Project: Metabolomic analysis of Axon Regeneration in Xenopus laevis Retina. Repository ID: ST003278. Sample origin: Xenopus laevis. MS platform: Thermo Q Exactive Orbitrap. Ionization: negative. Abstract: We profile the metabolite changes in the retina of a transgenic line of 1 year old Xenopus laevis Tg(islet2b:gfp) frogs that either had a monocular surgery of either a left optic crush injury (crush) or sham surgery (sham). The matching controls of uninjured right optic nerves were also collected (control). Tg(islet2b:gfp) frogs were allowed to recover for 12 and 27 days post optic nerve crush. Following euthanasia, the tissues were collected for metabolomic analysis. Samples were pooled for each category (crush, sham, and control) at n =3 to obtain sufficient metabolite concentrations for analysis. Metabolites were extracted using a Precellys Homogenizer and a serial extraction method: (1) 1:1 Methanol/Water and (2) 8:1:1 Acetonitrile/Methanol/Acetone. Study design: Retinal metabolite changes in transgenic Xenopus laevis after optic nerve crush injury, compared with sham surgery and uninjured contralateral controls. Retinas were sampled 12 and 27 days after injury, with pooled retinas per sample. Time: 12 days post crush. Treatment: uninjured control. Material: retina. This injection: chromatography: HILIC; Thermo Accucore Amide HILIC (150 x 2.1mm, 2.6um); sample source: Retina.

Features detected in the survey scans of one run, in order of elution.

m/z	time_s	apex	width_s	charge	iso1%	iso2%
192.9283	85	5.7e3	17	-	-	-
370.8391	85	5.1e3	8	-	-	-
211.8305	85	4.0e3	12	-	-	-
252.9163	85	3.8e3	10	-	-	-
369.8423	85	3.7e3	16	-	-	-
117.0182	85	3.7e3	12	-	-	-
211.9209	85	3.4e3	9	-	-	-
148.9516	85	3.1e3	15	-	-	-
105.9592	86	5.4e3	4	-	-	-
213.9162	88	5.8e4	5	-	-	-
196.8107	88	5.8e4	4	-	-	-
207.9181	88	5.2e4	8	-	-	-
243.9028	88	4.9e4	8	1	7	-
178.8797	88	4.0e4	10	-	-	-
68.9944	88	3.4e4	9	-	-	-
224.8031	88	3.0e4	9	-	-	-
247.8923	88	2.9e4	8	-	-	-
197.8024	88	2.2e4	4	-	-	-
215.8766	88	2.0e4	8	-	-	-
143.8641	88	2.0e4	8	-	-	-
241.8923	88	1.9e4	12	-	-	-
197.8119	88	1.9e4	24	-	-	-
180.8779	88	1.8e4	29	-	-	-
228.8207	88	1.6e4	16	-	-	-
231.9314	88	1.6e4	4	-	-	-
241.9111	88	1.6e4	6	-	-	-
223.9116	88	1.4e4	8	-	-	-
234.8555	88	1.4e4	7	-	-	-
170.8832	88	1.3e4	4	-	-	-
231.9433	88	1.3e4	7	-	-	-
241.9053	88	1.2e4	5	-	-	-
278.8649	88	1.2e4	14	-	-	-
142.8956	88	1.1e4	14	-	-	-
178.9766	88	9.6e3	14	-	-	-
173.0841	88	9.5e3	3	-	-	-
259.8776	88	8.6e3	5	-	-	-
163.8460	88	8.4e3	8	-	-	-
242.9028	88	8.4e3	7	-	-	-
124.8899	88	7.9e3	9	-	-	-
195.8041	88	7.7e3	13	-	-	-
161.8490	88	7.3e3	6	-	-	-
241.8903	88	7.3e3	6	-	-	-
246.8949	88	6.9e3	10	-	-	-
197.8350	88	6.6e3	6	-	-	-
121.9429	88	6.6e3	8	-	-	-
179.8410	88	5.7e3	9	-	-	-
191.8617	88	5.3e3	7	-	-	-
203.8553	88	4.6e3	7	-	-	-
248.9218	88	4.5e3	10	-	-	-
237.0903	88	4.4e3	27	-	-	-
197.7787	88	4.4e3	7	-	-	-
188.8574	88	4.1e3	21	-	-	-
193.9101	88	3.9e3	10	-	-	-
247.8990	88	3.9e3	25	-	-	-
789.4767	88	3.5e3	12	-	-	-
257.7679	88	3.2e3	16	-	-	-
195.8054	90	1.4e4	14	-	-	-
164.8351	91	2.3e4	4	-	-	-
91.0040	91	1.0e4	5	-	-	-
217.8738	93	4.9e3	5	-	-	-
87.7212	93	3.7e3	16	-	-	-
114.0162	94	5.7e4	4	-	-	-
137.0081	94	5.5e4	4	-	-	-
213.8827	94	5.2e4	4	-	-	-
138.8591	94	5.2e4	4	-	-	-
195.9054	94	5.2e4	4	-	-	-
180.9724	94	5.2e4	4	-	-	-
164.8352	94	4.9e4	3	-	-	-
186.0013	94	4.8e4	3	-	-	-
209.8333	94	4.6e4	4	-	-	-
197.8892	94	4.5e4	4	-	-	-
139.0009	94	4.4e4	15	-	-	-
168.8862	94	4.3e4	4	-	-	-
68.9944	94	3.9e4	4	-	-	-
188.8941	94	3.6e4	4	-	-	-
128.9585	94	3.6e4	4	-	-	-
141.8670	94	3.4e4	4	-	-	-
276.8678	94	3.4e4	15	-	-	-
159.8778	94	3.3e4	4	-	-	-
248.9604	94	3.0e4	4	-	-	-
257.8192	94	2.9e4	4	-	-	-
124.9829	94	2.8e4	4	-	-	-
159.8859	94	2.7e4	4	-	-	-
220.8342	94	2.6e4	10	-	-	-
162.9391	94	2.5e4	4	-	-	-
161.8749	94	2.5e4	4	-	-	-
277.1307	94	2.5e4	5	1	16	-
255.8221	94	2.4e4	4	-	-	-
119.9459	94	2.4e4	4	-	-	-
122.8929	94	2.2e4	4	-	-	-
186.1030	94	2.0e4	5	-	-	-
235.9259	94	2.0e4	4	-	-	-
232.8584	94	1.9e4	4	-	-	-
249.0993	94	1.9e4	5	-	-	-
143.8641	94	1.8e4	4	-	-	-
253.8429	94	1.8e4	10	-	-	-
180.8989	94	1.6e4	4	-	-	-
142.8956	94	1.6e4	4	-	-	-
178.8147	94	1.5e4	5	-	-	-
263.1150	94	1.5e4	5	-	-	-
197.9627	94	1.5e4	8	-	-	-
209.9486	94	1.5e4	4	-	-	-
231.9433	94	1.5e4	5	-	-	-
218.8809	94	1.4e4	4	-	-	-
316.9480	94	1.4e4	4	-	-	-
244.8969	94	1.4e4	4	-	-	-
223.9116	94	1.4e4	4	-	-	-
206.9212	94	1.2e4	5	-	-	-
234.8556	94	1.2e4	4	-	-	-
236.0806	94	1.2e4	5	-	-	-
170.8832	94	1.2e4	4	-	-	-
176.8362	94	1.1e4	12	-	-	-
178.8332	94	1.1e4	10	-	-	-
234.7612	94	1.1e4	20	-	-	-
199.8863	94	1.1e4	4	-	-	-
231.9314	94	1.1e4	4	-	-	-
149.9118	94	1.1e4	4	-	-	-
203.8439	94	1.0e4	4	-	-	-
145.9487	94	9.7e3	10	-	-	-
199.7992	94	9.3e3	6	-	-	-
226.9088	94	8.8e3	4	-	-	-
121.9429	94	8.7e3	8	-	-	-
259.8161	94	8.6e3	5	-	-	-
264.9345	94	8.5e3	7	-	-	-
161.8490	94	8.5e3	4	-	-	-
287.0784	94	8.5e3	4	-	-	-
292.8964	94	8.3e3	10	-	-	-
247.8534	94	8.2e3	15	-	-	-
177.8441	94	8.2e3	4	-	-	-
161.8843	94	7.9e3	17	-	-	-
175.9804	94	7.7e3	4	-	-	-
192.9283	94	7.6e3	9	-	-	-
163.8461	94	7.5e3	4	-	-	-
237.8860	94	7.3e3	5	-	-	-
172.8671	94	7.3e3	4	-	-	-
210.8836	94	7.1e3	8	-	-	-
265.8773	94	7.1e3	6	-	-	-
170.9435	94	6.9e3	8	-	-	-
210.8669	94	6.9e3	18	-	-	-
160.8384	94	6.8e3	4	-	-	-
124.8899	94	6.8e3	4	-	-	-
242.8873	94	6.7e3	9	-	-	-
153.8991	94	6.6e3	6	-	-	-
161.8414	94	6.5e3	4	-	-	-
166.8323	94	6.4e3	4	-	-	-
196.8923	94	6.2e3	4	-	-	-
209.9186	94	5.9e3	19	-	-	-
260.1405	94	5.8e3	8	-	-	-
179.8412	94	5.7e3	4	-	-	-
211.8304	94	5.6e3	6	-	-	-
135.0748	94	5.6e3	8	-	-	-
188.9325	94	5.4e3	6	-	-	-
281.1256	94	5.1e3	5	-	-	-
87.7176	94	4.9e3	9	-	-	-
184.9016	94	4.9e3	5	-	-	-
161.8828	94	4.8e3	7	-	-	-
177.0123	94	4.7e3	10	-	-	-
236.7585	94	4.7e3	5	-	-	-
87.7172	94	4.6e3	16	-	-	-
333.9383	94	4.5e3	24	-	-	-
315.7341	94	4.2e3	7	-	-	-
247.9175	94	3.8e3	13	-	-	-
490.0722	94	3.7e3	7	-	-	-
258.8294	94	3.1e3	29	-	-	-
154.9227	94	3.1e3	24	-	-	-
157.8702	98	5.0e4	17	-	-	-
82.9706	98	4.9e4	5	-	-	-
137.0081	98	4.6e4	3	-	-	-
180.9723	98	4.4e4	4	-	-	-
207.9181	98	4.4e4	4	-	-	-
186.0013	98	4.2e4	4	-	-	-
220.8139	98	3.7e4	16	-	-	-
159.8685	98	3.3e4	5	-	-	-
213.9162	98	3.0e4	3	-	-	-
248.9604	98	2.4e4	4	-	-	-
188.8941	98	2.2e4	4	-	-	-
135.0037	98	2.0e4	4	-	-	-
180.8990	98	1.7e4	4	-	-	-
189.9310	98	1.5e4	4	-	-	-
119.9459	98	1.5e4	5	-	-	-
316.9479	98	1.2e4	4	-	-	-
214.8854	98	1.2e4	9	-	-	-
162.9390	98	1.2e4	4	-	-	-
230.7660	98	1.2e4	5	-	-	-
206.9212	98	1.2e4	4	-	-	-
105.9592	98	1.0e4	13	-	-	-
102.9556	98	9.9e3	6	-	-	-
177.8441	98	8.7e3	14	-	-	-
118.0134	98	7.9e3	6	-	-	-
189.8644	98	6.8e3	19	-	-	-
214.8922	98	6.8e3	5	-	-	-
226.9089	98	6.5e3	5	-	-	-
253.7726	98	6.3e3	15	-	-	-
111.0188	98	6.1e3	4	-	-	-
103.9187	98	6.0e3	4	-	-	-
144.8926	98	5.5e3	4	-	-	-
110.9746	98	5.4e3	5	-	-	-
89.0231	98	5.3e3	7	-	-	-
217.8652	98	5.0e3	4	-	-	-
152.9245	98	4.7e3	4	-	-	-
309.1015	98	4.5e3	36	-	-	-
227.8241	98	4.2e3	3	-	-	-
208.8367	98	4.0e3	12	-	-	-
329.1313	98	3.9e3	7	-	-	-
216.8215	98	3.5e3	21	-	-	-
286.7409	98	3.2e3	9	-	-	-
139.0009	99	5.0e4	12	-	-	-
203.7985	99	2.8e4	27	-	-	-
138.0045	99	8.5e3	13	-	-	-
789.4326	99	4.0e3	6	-	-	-
172.0826	99	3.6e3	13	-	-	-
288.0877	99	3.4e3	20	-	-	-
595.3254	99	3.2e3	44	-	-	-
225.8271	103	5.8e3	10	-	-	-
197.7776	103	3.1e3	14	-	-	-
197.8122	104	2.2e4	10	-	-	-
214.8754	104	8.9e3	8	-	-	-
314.7291	104	7.4e3	26	-	-	-
156.0557	104	6.2e3	6	-	-	-
112.9818	104	5.3e3	10	-	-	-
124.8899	104	5.1e3	8	-	-	-
156.8766	104	4.6e3	8	-	-	-
105.9592	105	9.2e3	16	-	-	-
594.3223	105	7.9e3	40	-	-	-
164.8352	106	5.8e4	7	-	-	-
138.8591	106	5.6e4	14	-	-	-
180.9724	106	4.5e4	4	-	-	-
218.8168	106	4.4e4	10	-	-	-
207.9182	106	4.2e4	6	-	-	-
178.8797	106	3.6e4	6	-	-	-
255.8221	106	3.0e4	8	-	-	-
159.8778	106	2.9e4	7	-	-	-
180.8990	106	2.8e4	6	-	-	-
248.9604	106	2.7e4	8	-	-	-
246.8049	106	2.6e4	34	-	-	-
189.9310	106	2.5e4	5	-	-	-
137.0081	106	2.4e4	7	-	-	-
186.1030	106	2.3e4	10	-	-	-
128.9585	106	2.3e4	8	-	-	-
146.9377	106	2.0e4	5	-	-	-
161.8749	106	1.8e4	6	-	-	-
235.9259	106	1.7e4	7	-	-	-
144.9908	106	1.5e4	23	-	-	-
232.7637	106	1.5e4	15	-	-	-
316.9480	106	1.4e4	4	-	-	-
231.9314	106	1.3e4	7	-	-	-
173.0843	106	1.3e4	8	-	-	-
158.8458	106	1.3e4	8	-	-	-
190.8579	106	1.3e4	7	-	-	-
162.9391	106	1.1e4	5	-	-	-
186.8636	106	1.1e4	8	-	-	-
138.0045	106	1.0e4	10	-	-	-
248.8023	106	1.0e4	24	-	-	-
199.7994	106	9.4e3	9	-	-	-
202.8020	106	8.0e3	31	-	-	-
255.7704	106	7.8e3	7	-	-	-
264.9346	106	7.5e3	7	-	-	-
163.9280	106	7.2e3	6	-	-	-
161.8490	106	7.1e3	5	-	-	-
179.9021	106	7.1e3	13	-	-	-
136.9088	106	6.9e3	4	-	-	-
170.9435	106	6.2e3	7	-	-	-
195.8164	106	5.9e3	25	-	-	-
145.9408	106	5.8e3	7	-	-	-
229.7907	106	5.4e3	12	-	-	-
188.9325	106	5.3e3	6	-	-	-
246.8950	106	4.8e3	6	-	-	-
87.7170	106	4.7e3	5	-	-	-
265.9508	106	4.7e3	6	-	-	-
153.8991	106	4.7e3	5	-	-	-
238.9316	106	4.3e3	6	-	-	-
372.1301	106	4.3e3	13	-	-	-
275.8242	106	3.1e3	10	-	-	-
244.8067	107	3.3e4	27	-	-	-
227.7935	107	3.0e4	23	-	-	-
197.8029	107	2.3e4	15	-	-	-
178.9766	107	1.3e4	15	-	-	-
310.7334	107	6.4e3	23	-	-	-
146.9074	107	5.9e3	13	-	-	-
309.9584	107	4.5e3	14	-	-	-
313.7364	107	4.1e3	25	-	-	-
316.7265	107	3.5e3	28	-	-	-
139.0009	108	3.9e4	5	-	-	-
68.9944	108	3.1e4	10	-	-	-
197.8030	108	1.2e4	14	-	-	-
172.0833	108	5.3e3	9	-	-	-
312.7313	110	9.7e3	28	-	-	-
191.8544	114	2.2e4	5	-	-	-
331.6551	115	9.3e3	5	-	-	-
329.6574	115	7.8e3	4	-	-	-
142.8956	116	1.4e4	19	-	-	-
167.8359	116	7.8e3	20	-	-	-
78.9175	116	6.4e3	7	-	-	-
169.8328	116	4.5e3	37	-	-	-
333.6530	116	4.2e3	4	-	-	-
178.9766	117	1.6e4	25	-	-	-
212.8841	117	1.5e4	4	-	-	-
82.9706	118	3.6e4	9	-	-	-
93.0067	118	2.0e4	5	-	-	-
178.8797	118	2.0e4	9	-	-	-
201.8210	118	1.5e4	7	-	-	-
197.8129	118	1.2e4	7	-	-	-
112.9823	119	7.9e3	13	-	-	-
144.9908	120	2.2e4	12	-	-	-
194.9880	120	1.6e4	39	-	-	-
173.0843	120	1.2e4	9	-	-	-
138.0045	120	1.2e4	13	-	-	-
105.9592	120	1.0e4	7	-	-	-
172.0833	120	6.8e3	19	-	-	-
197.8135	120	4.2e3	5	-	-	-
139.0009	121	5.4e4	12	-	-	-
198.8079	121	5.4e4	10	1	8	-
129.9748	121	4.6e4	4	-	-	-
185.8651	121	4.6e4	4	-	-	-
180.9725	121	4.4e4	4	-	-	-
182.8099	121	4.2e4	4	-	-	-
146.9651	121	4.1e4	4	-	-	-
186.0014	121	4.1e4	4	-	-	-
159.8685	121	3.7e4	19	-	-	-
180.8991	121	3.7e4	4	-	-	-
212.8843	121	3.6e4	4	-	-	-
201.8211	121	3.2e4	4	-	-	-
123.9009	121	3.1e4	24	-	-	-
255.8222	121	2.9e4	4	-	-	-
186.8971	121	2.9e4	4	-	-	-
128.9585	121	2.8e4	4	-	-	-
159.8779	121	2.8e4	4	-	-	-
248.9606	121	2.8e4	4	-	-	-
220.7664	121	2.8e4	10	-	-	-
199.8230	121	2.8e4	7	-	-	-
189.9311	121	2.7e4	4	-	-	-
257.8192	121	2.7e4	4	-	-	-
141.8671	121	2.6e4	4	-	-	-
146.9377	121	2.6e4	4	-	-	-
170.8702	121	2.5e4	4	-	-	-
207.9183	121	2.5e4	4	-	-	-
142.8956	121	2.3e4	5	-	-	-
197.8893	121	2.3e4	4	-	-	-
209.8334	121	2.2e4	7	-	-	-
114.0163	121	2.0e4	4	-	-	-
307.9609	121	1.8e4	4	-	-	-
235.9259	121	1.8e4	6	-	-	-
161.8750	121	1.8e4	4	-	-	-
260.8276	121	1.7e4	4	-	-	-
119.9459	121	1.7e4	4	-	-	-
215.8800	121	1.7e4	4	-	-	-
298.9431	121	1.7e4	29	-	-	-
224.8032	121	1.5e4	6	-	-	-
258.8295	121	1.4e4	6	-	-	-
316.9480	121	1.3e4	4	-	-	-
172.8672	121	1.3e4	4	-	-	-
222.8110	121	1.2e4	6	-	-	-
224.9086	121	1.2e4	4	-	-	-
143.8642	121	1.2e4	4	-	-	-
259.8163	121	1.2e4	4	-	-	-
182.8961	121	1.2e4	5	-	-	-
213.8828	121	1.1e4	4	-	-	-
268.7772	121	1.1e4	6	-	-	-
240.9020	121	1.1e4	4	-	-	-
231.9315	121	1.0e4	4	-	-	-
188.8942	121	1.0e4	4	-	-	-
179.9022	121	9.9e3	7	-	-	-
166.8324	121	8.8e3	4	-	-	-
258.9161	121	8.8e3	8	-	-	-
203.8440	121	8.1e3	4	-	-	-
192.9284	121	8.1e3	5	-	-	-
122.8930	121	8.0e3	4	-	-	-
168.8863	121	8.0e3	4	-	-	-
408.1792	121	7.5e3	6	-	-	-
264.9346	121	7.4e3	5	-	-	-
199.8864	121	7.2e3	5	-	-	-
197.9628	121	7.0e3	4	-	-	-
210.8836	121	6.8e3	23	-	-	-
188.9326	121	6.5e3	5	-	-	-
216.8838	121	6.5e3	4	-	-	-
195.8057	121	6.4e3	13	-	-	-
251.7869	121	6.4e3	5	-	-	-
196.9465	121	6.3e3	4	-	-	-
121.9430	121	6.2e3	4	-	-	-
242.8993	121	5.9e3	4	-	-	-
210.8670	121	5.6e3	4	-	-	-
217.8772	121	5.6e3	4	-	-	-
384.9357	121	5.5e3	4	-	-	-
126.8799	121	5.3e3	8	-	-	-
186.8635	121	4.7e3	5	-	-	-
276.7138	121	4.7e3	4	-	-	-
169.8732	121	4.3e3	7	-	-	-
278.7115	121	4.2e3	4	-	-	-
281.1259	121	4.1e3	5	-	-	-
156.8727	121	3.5e3	6	-	-	-
157.8622	121	3.4e3	6	-	-	-
156.9957	121	3.2e3	6	-	-	-
266.7794	122	7.3e3	6	-	-	-
270.7746	122	6.3e3	6	-	-	-
177.8647	124	5.9e3	40	-	-	-
158.8699	124	4.0e3	25	-	-	-
231.8291	124	3.4e3	13	-	-	-
226.7606	125	1.6e4	8	-	-	-
292.7527	126	3.2e3	24	-	-	-
199.8230	127	5.2e4	7	-	-	-
